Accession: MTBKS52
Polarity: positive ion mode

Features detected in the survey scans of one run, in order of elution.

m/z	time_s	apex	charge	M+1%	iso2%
284.187	1020	3.3e1	-	-	-
303.312	1020	1.9e1	-	-	-
593.562	1020	1.3e1	-	-	-
704.705	1020	9.1e0	-	-	-
129.991	1021	1.5e1	-	-	-
147.937	1021	1.3e1	-	-	-
111.023	1021	2.8e1	-	-	-
647.646	1021	1.0e1	-	-	-
454.443	1021	6.6e0	-	-	-
508.490	1022	1.5e1	-	-	-
170.094	1022	1.0e1	-	-	-
674.666	1022	1.6e1	-	-	-
171.154	1022	8.1e0	-	-	-
606.601	1023	3.1e1	-	-	-
550.542	1023	2.8e1	-	-	-
638.662	1023	2.3e1	-	-	-
217.106	1023	2.1e1	-	-	-
554.576	1023	1.8e1	-	-	-
577.541	1023	1.6e1	-	-	-
575.536	1023	1.1e1	-	-	-
582.605	1023	2.8e1	-	-	-
540.548	1023	2.5e1	-	-	-
561.526	1023	1.2e1	-	-	-
183.195	1023	1.0e1	-	-	-
616.581	1024	2.7e1	-	-	-
534.494	1024	1.8e1	-	-	-
621.621	1024	1.7e1	-	-	-
589.547	1024	1.0e1	-	-	-
491.434	1024	8.1e0	-	-	-
562.539	1024	3.0e1	-	-	-
662.663	1024	2.4e1	-	-	-
522.507	1024	2.3e1	-	-	-
215.131	1024	1.8e1	-	-	-
265.967	1024	1.7e1	-	-	-
594.591	1025	3.3e1	-	-	-
566.566	1025	3.3e1	-	-	-
578.568	1025	3.2e1	-	-	-
552.559	1025	3.1e1	-	-	-
368.401	1025	2.1e1	-	-	-
642.596	1025	1.6e1	-	-	-
359.257	1025	1.3e1	-	-	-
185.119	1025	6.1e0	-	-	-
595.598	1025	2.7e1	-	-	-
574.542	1025	2.1e1	-	-	-
547.509	1025	1.4e1	-	-	-
571.474	1025	1.2e1	-	-	-
568.580	1026	3.2e1	-	-	-
596.616	1026	3.1e1	-	-	-
112.087	1026	1.5e1	-	-	-
271.181	1026	8.1e0	-	-	-
487.370	1026	2.4e1	-	-	-
630.609	1026	2.3e1	-	-	-
141.967	1026	1.3e1	-	-	-
543.440	1026	6.1e0	-	-	-
604.590	1027	3.4e1	-	-	-
751.518	1027	3.2e1	-	-	-
538.542	1027	2.8e1	-	-	-
607.608	1027	2.1e1	-	-	-
695.522	1027	1.9e1	-	-	-
748.555	1027	1.6e1	-	-	-
508.482	1027	1.4e1	-	-	-
742.485	1027	1.1e1	-	-	-
731.490	1027	6.1e0	-	-	-
229.147	1027	2.0e1	-	-	-
331.224	1027	1.7e1	-	-	-
545.482	1027	1.4e1	-	-	-
535.499	1027	1.1e1	-	-	-
590.569	1028	3.1e1	-	-	-
636.656	1028	2.7e1	-	-	-
523.500	1028	1.5e1	-	-	-
572.513	1028	1.3e1	-	-	-
421.331	1028	1.7e1	-	-	-
124.091	1028	1.4e1	-	-	-
173.083	1028	1.0e1	-	-	-
720.728	1028	9.1e0	-	-	-
504.475	1028	9.1e0	-	-	-
660.647	1029	3.0e1	-	-	-
572.522	1029	1.3e1	-	-	-
741.763	1029	7.7e0	-	-	-
648.653	1029	3.3e1	-	-	-
629.581	1029	7.1e0	-	-	-
740.695	1029	6.1e0	-	-	-
616.594	1030	2.5e1	-	-	-
700.209	1030	1.6e1	-	-	-
718.702	1030	1.5e1	-	-	-
593.596	1030	2.0e1	-	-	-
649.674	1030	1.9e1	-	-	-
653.685	1030	1.4e1	-	-	-
552.557	1031	3.4e1	-	-	-
419.317	1031	2.7e1	-	-	-
658.634	1031	2.6e1	-	-	-
129.991	1031	2.4e1	-	-	-
702.707	1031	1.7e1	-	-	-
493.453	1031	6.1e0	-	-	-
443.339	1031	2.8e1	-	-	-
607.609	1031	2.3e1	-	-	-
602.569	1031	2.3e1	-	-	-
520.492	1031	1.5e1	-	-	-
438.406	1031	1.2e1	-	-	-
102.098	1031	9.1e0	-	-	-
554.567	1032	3.2e1	-	-	-
568.577	1032	3.0e1	-	-	-
565.566	1032	1.9e1	-	-	-
663.662	1032	1.6e1	-	-	-
484.489	1032	1.1e1	-	-	-
265.972	1033	3.1e1	-	-	-
487.374	1033	3.1e1	-	-	-
355.283	1033	2.8e1	-	-	-
538.525	1033	2.6e1	-	-	-
547.495	1033	1.5e1	-	-	-
393.301	1033	1.4e1	-	-	-
575.554	1033	1.4e1	-	-	-
532.502	1033	1.1e1	-	-	-
441.306	1033	3.3e1	-	-	-
103.960	1033	3.0e1	-	-	-
526.531	1033	2.4e1	-	-	-
635.628	1033	2.0e1	-	-	-
550.540	1034	2.9e1	-	-	-
674.670	1034	2.2e1	-	-	-
559.485	1034	1.3e1	-	-	-
442.294	1034	7.1e0	-	-	-
552.554	1034	3.5e1	-	-	-
596.618	1034	3.2e1	-	-	-
595.596	1034	2.1e1	-	-	-
582.600	1035	2.7e1	-	-	-
158.966	1035	2.3e1	-	-	-
664.699	1035	2.3e1	-	-	-
526.427	1035	2.1e1	-	-	-
512.519	1035	1.8e1	-	-	-
625.649	1035	1.5e1	-	-	-
511.506	1035	1.3e1	-	-	-
602.582	1035	2.2e1	-	-	-
565.558	1035	2.0e1	-	-	-
603.563	1035	1.4e1	-	-	-
616.587	1036	3.0e1	1	43	-
662.661	1036	2.7e1	-	-	-
621.634	1036	1.8e1	-	-	-
700.225	1036	1.3e1	-	-	-
480.446	1036	8.1e0	-	-	-
183.187	1036	6.2e0	-	-	-
186.150	1036	5.1e0	-	-	-
443.334	1036	3.5e1	-	-	-
668.610	1036	1.6e1	-	-	-
391.294	1036	1.5e1	-	-	-
112.092	1036	1.3e1	-	-	-
680.723	1036	1.3e1	-	-	-
557.478	1036	1.1e1	-	-	-
694.715	1036	1.1e1	-	-	-
538.531	1037	3.3e1	-	-	-
217.108	1037	2.0e1	-	-	-
574.553	1037	1.8e1	-	-	-
259.153	1037	1.7e1	-	-	-
444.347	1037	1.2e1	-	-	-
540.547	1037	2.7e1	-	-	-
533.490	1037	1.3e1	-	-	-
584.613	1037	1.3e1	-	-	-
525.513	1037	1.3e1	-	-	-
648.640	1038	3.0e1	-	-	-
103.964	1038	2.6e1	-	-	-
579.583	1038	2.5e1	-	-	-
572.528	1038	1.6e1	-	-	-
406.340	1038	1.6e1	-	-	-
504.452	1038	8.1e0	-	-	-
408.378	1038	7.6e0	-	-	-
610.639	1038	2.9e1	-	-	-
568.587	1038	2.8e1	-	-	-
658.642	1038	2.0e1	-	-	-
215.130	1038	1.7e1	-	-	-
359.245	1038	1.7e1	-	-	-
147.934	1038	1.0e1	-	-	-
576.556	1039	3.0e1	-	-	-
582.590	1039	2.9e1	-	-	-
635.646	1039	2.0e1	-	-	-
561.516	1039	1.8e1	-	-	-
604.583	1039	3.1e1	-	-	-
564.544	1039	2.9e1	-	-	-
644.607	1039	2.6e1	-	-	-
581.592	1039	1.9e1	-	-	-
637.652	1039	1.5e1	-	-	-
615.596	1039	9.1e0	-	-	-
149.022	1039	7.1e0	-	-	-
594.615	1040	3.1e1	-	-	-
570.486	1040	1.8e1	-	-	-
678.685	1040	1.5e1	-	-	-
498.510	1040	1.3e1	-	-	-
611.659	1040	1.3e1	-	-	-
612.536	1040	7.1e0	-	-	-
139.994	1040	5.5e0	-	-	-
609.614	1040	2.5e1	-	-	-
537.522	1040	1.6e1	-	-	-
642.602	1040	1.6e1	-	-	-
656.636	1040	9.1e0	-	-	-
540.564	1041	2.5e1	-	-	-
103.959	1041	2.4e1	-	-	-
602.570	1041	2.0e1	-	-	-
111.023	1041	1.5e1	-	-	-
700.656	1041	1.1e1	-	-	-
599.633	1041	5.1e0	-	-	-
664.684	1042	2.6e1	-	-	-
562.546	1042	2.3e1	-	-	-
574.536	1042	1.8e1	-	-	-
742.731	1042	1.0e1	-	-	-
689.690	1042	8.1e0	-	-	-
215.127	1042	2.6e1	-	-	-
586.543	1042	1.6e1	-	-	-
569.588	1042	1.4e1	-	-	-
589.550	1042	1.0e1	-	-	-
355.285	1043	2.4e1	-	-	-
688.674	1043	2.2e1	-	-	-
250.179	1043	9.1e0	-	-	-
606.609	1043	3.2e1	-	-	-
129.989	1043	2.6e1	-	-	-
616.577	1043	2.5e1	-	-	-
551.556	1043	1.7e1	-	-	-
112.092	1043	1.4e1	-	-	-
665.699	1043	1.3e1	-	-	-
145.985	1043	8.1e0	-	-	-
632.613	1044	3.1e1	-	-	-
636.653	1044	2.4e1	-	-	-
670.647	1044	1.9e1	-	-	-
605.594	1044	1.7e1	-	-	-
636.639	1044	3.2e1	-	-	-
521.493	1044	2.0e1	-	-	-
648.647	1045	2.8e1	-	-	-
571.485	1045	1.4e1	-	-	-
610.619	1046	3.4e1	-	-	-
644.621	1046	2.4e1	-	-	-
676.679	1046	2.3e1	-	-	-
633.620	1046	1.5e1	-	-	-
236.969	1046	1.3e1	-	-	-
112.086	1046	1.0e1	-	-	-
708.488	1046	9.1e0	-	-	-
639.669	1046	9.1e0	-	-	-
112.018	1046	8.1e0	-	-	-
184.989	1046	7.1e0	-	-	-
604.579	1046	3.2e1	1	47	-
600.566	1046	1.6e1	-	-	-
539.528	1046	1.5e1	-	-	-
542.550	1046	1.3e1	-	-	-
574.545	1047	2.2e1	-	-	-
520.500	1047	1.5e1	-	-	-
185.113	1047	7.1e0	-	-	-
217.109	1047	3.2e1	-	-	-
158.964	1047	2.8e1	-	-	-
660.640	1047	2.6e1	-	-	-
508.485	1047	1.8e1	-	-	-
542.570	1047	1.2e1	-	-	-
691.708	1047	8.1e0	-	-	-
638.659	1048	2.9e1	-	-	-
646.636	1048	2.6e1	-	-	-
584.619	1048	1.5e1	-	-	-
111.020	1048	1.5e1	-	-	-
602.594	1048	1.5e1	-	-	-
124.092	1048	1.4e1	-	-	-
557.485	1048	1.2e1	-	-	-
703.701	1048	8.4e0	-	-	-
674.653	1048	2.4e1	-	-	-
532.492	1048	1.7e1	-	-	-
561.510	1048	1.2e1	-	-	-
147.934	1049	1.2e1	-	-	-
562.537	1049	2.8e1	-	-	-
229.146	1049	2.1e1	-	-	-
171.148	1049	1.0e1	-	-	-
261.129	1049	1.0e1	-	-	-
624.645	1050	3.3e1	-	-	-
136.019	1050	1.3e1	-	-	-
495.477	1050	1.0e1	-	-	-
596.609	1050	3.4e1	-	-	-
536.515	1050	2.7e1	-	-	-
648.638	1050	2.6e1	-	-	-
666.699	1050	2.4e1	-	-	-
623.634	1050	2.4e1	-	-	-
103.956	1050	2.2e1	-	-	-
506.473	1050	1.3e1	-	-	-
184.984	1050	4.1e0	-	-	-
672.652	1051	1.7e1	-	-	-
619.601	1051	1.6e1	-	-	-
124.087	1051	1.5e1	-	-	-
656.604	1051	1.5e1	-	-	-
569.600	1051	1.4e1	-	-	-
564.555	1051	3.1e1	-	-	-
630.588	1051	2.7e1	-	-	-
553.550	1051	1.9e1	-	-	-
600.575	1051	1.4e1	-	-	-
642.599	1051	1.3e1	-	-	-
698.650	1051	1.3e1	-	-	-
687.668	1051	7.1e0	-	-	-
548.515	1052	2.4e1	-	-	-
526.559	1052	1.8e1	-	-	-
514.546	1052	1.0e1	-	-	-
577.544	1052	1.3e1	-	-	-
568.585	1053	2.4e1	-	-	-
607.601	1053	1.5e1	-	-	-
575.541	1053	1.4e1	-	-	-
102.092	1053	1.1e1	-	-	-
170.098	1053	1.3e1	-	-	-
619.443	1053	1.0e1	-	-	-
444.342	1053	8.1e0	-	-	-
661.640	1054	1.1e1	-	-	-
602.557	1054	1.8e1	-	-	-
637.635	1054	1.5e1	-	-	-
726.706	1054	1.2e1	-	-	-
586.547	1054	1.2e1	-	-	-
563.541	1054	1.1e1	-	-	-
501.865	1054	6.1e0	-	-	-
576.553	1055	2.7e1	-	-	-
652.680	1055	1.7e1	-	-	-
534.492	1055	1.4e1	-	-	-
301.163	1055	1.4e1	-	-	-
665.706	1055	9.1e0	-	-	-
185.123	1055	6.1e0	-	-	-
692.725	1056	1.5e1	-	-	-
569.588	1056	1.0e1	-	-	-
622.627	1056	3.3e1	-	-	-
413.283	1056	2.9e1	-	-	-
124.087	1056	1.3e1	-	-	-
645.630	1056	1.1e1	-	-	-
578.567	1057	2.6e1	-	-	-
596.614	1057	2.6e1	-	-	-
605.900	1057	2.6e1	-	-	-
630.608	1057	2.3e1	-	-	-
672.622	1057	1.9e1	-	-	-
644.602	1057	2.5e1	-	-	-
147.990	1057	1.9e1	-	-	-
686.664	1057	1.6e1	-	-	-
677.682	1057	1.2e1	-	-	-
533.475	1058	1.6e1	-	-	-
702.874	1058	3.4e1	-	-	-
129.990	1058	2.7e1	-	-	-
562.529	1058	2.7e1	-	-	-
618.595	1058	2.6e1	-	-	-
612.660	1058	8.1e0	-	-	-
401.944	1059	2.3e1	-	-	-
616.576	1059	2.1e1	-	-	-
553.555	1059	1.8e1	-	-	-
702.712	1059	1.0e1	-	-	-
643.595	1059	9.1e0	-	-	-
838.839	1059	2.6e1	-	-	-
567.573	1059	1.8e1	-	-	-
534.500	1059	1.7e1	-	-	-
508.940	1059	1.2e1	-	-	-
539.562	1059	9.1e0	-	-	-
636.641	1060	3.1e1	-	-	-
664.658	1060	2.4e1	-	-	-
339.342	1060	1.3e1	-	-	-
580.580	1060	3.4e1	-	-	-
692.723	1060	2.0e1	-	-	-
530.846	1060	1.9e1	-	-	-
520.489	1060	1.8e1	-	-	-
694.738	1060	1.5e1	-	-	-
632.617	1061	3.3e1	-	-	-
702.865	1061	3.0e1	-	-	-
662.677	1061	2.9e1	-	-	-
591.559	1061	2.4e1	-	-	-
621.623	1061	1.9e1	-	-	-
684.658	1061	1.5e1	-	-	-
111.021	1061	6.1e0	-	-	-
658.616	1061	2.5e1	-	-	-
660.656	1061	2.5e1	-	-	-
734.801	1061	2.2e1	-	-	-
579.580	1061	1.7e1	-	-	-
716.720	1061	1.3e1	-	-	-
609.474	1062	3.3e1	-	-	-
619.610	1062	1.4e1	-	-	-
173.085	1062	8.8e0	-	-	-
497.465	1062	7.1e0	-	-	-
674.654	1062	2.5e1	-	-	-
124.086	1062	1.1e1	-	-	-
582.592	1063	3.0e1	-	-	-
538.535	1063	2.7e1	-	-	-
170.103	1063	1.0e1	-	-	-
634.636	1063	3.4e1	-	-	-
550.537	1063	3.3e1	-	-	-
522.503	1063	2.2e1	-	-	-
770.854	1063	1.9e1	-	-	-
524.528	1063	1.8e1	-	-	-
575.531	1063	1.4e1	-	-	-
677.668	1064	1.5e1	-	-	-
718.768	1064	9.4e0	-	-	-
554.564	1064	3.1e1	-	-	-
606.590	1064	2.9e1	-	-	-
610.633	1064	2.8e1	-	-	-
524.519	1064	1.8e1	-	-	-
250.182	1064	1.0e1	-	-	-
498.909	1065	2.7e1	-	-	-
658.628	1065	1.9e1	-	-	-
229.142	1065	1.5e1	-	-	-
111.018	1065	1.0e1	-	-	-
495.456	1065	8.1e0	-	-	-
662.664	1065	3.0e1	-	-	-
574.537	1065	2.8e1	-	-	-
534.504	1065	1.9e1	-	-	-
525.539	1065	1.2e1	-	-	-
443.334	1065	1.2e1	-	-	-
675.664	1065	1.2e1	-	-	-
562.541	1066	2.0e1	-	-	-
537.530	1066	1.6e1	-	-	-
694.706	1066	1.5e1	-	-	-
561.519	1066	1.4e1	-	-	-
326.884	1066	1.4e1	-	-	-
